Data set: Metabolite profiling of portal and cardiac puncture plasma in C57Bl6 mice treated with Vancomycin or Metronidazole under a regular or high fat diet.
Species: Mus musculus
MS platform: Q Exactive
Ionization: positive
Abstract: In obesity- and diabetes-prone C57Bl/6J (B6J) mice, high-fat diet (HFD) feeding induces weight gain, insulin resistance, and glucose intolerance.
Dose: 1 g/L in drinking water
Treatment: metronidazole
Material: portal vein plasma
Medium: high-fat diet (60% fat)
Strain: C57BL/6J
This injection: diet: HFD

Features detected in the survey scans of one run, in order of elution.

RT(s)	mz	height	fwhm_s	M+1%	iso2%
299	97.028	1.2e6	5	-	-
299	244.077	8.1e5	5	-	-
299	580.412	4.6e5	2	75	-
299	344.080	4.0e5	2	-	-
299	144.065	3.2e5	4	-	-
299	146.052	3.0e5	2	-	-
299	360.147	2.6e5	1	-	-
299	410.048	1.8e5	2	-	-
299	154.049	1.9e6	4	10	-
299	154.062	2.5e5	2	-	-
300	651.529	4.1e5	2	62	-
300	269.086	2.2e5	2	-	-
300	114.091	2.3e5	2	-	-
300	204.086	2.0e5	5	-	-
300	625.514	8.7e5	3	46	-
300	609.431	2.0e5	4	-	-
301	144.981	7.1e5	19	-	-
301	227.149	4.5e5	4	-	-
301	623.497	2.8e5	2	-	-
301	613.514	1.9e5	3	-	-
301	551.893	3.0e5	1	-	-
302	532.366	1.8e5	3	-	-
302	653.544	1.6e5	1	-	-
302	689.486	2.2e5	4	-	-
303	599.499	2.6e6	3	38	-
303	480.275	1.5e6	3	35	-
303	499.289	2.8e5	3	-	-
303	523.374	2.4e5	2	-	-
303	630.548	3.3e5	2	-	-
303	244.153	3.1e5	7	-	-
303	100.075	2.4e5	71	-	-
303	81.025	9.7e5	2	-	-
303	551.392	6.2e5	5	24	-
303	580.412	3.3e5	5	-	-
303	143.153	1.6e5	3	-	-
304	212.148	1.6e5	2	-	-
304	522.371	4.9e5	6	-	-
304	181.052	1.9e5	3	-	-
304	601.515	8.0e5	3	48	-
304	660.466	4.4e5	5	-	-
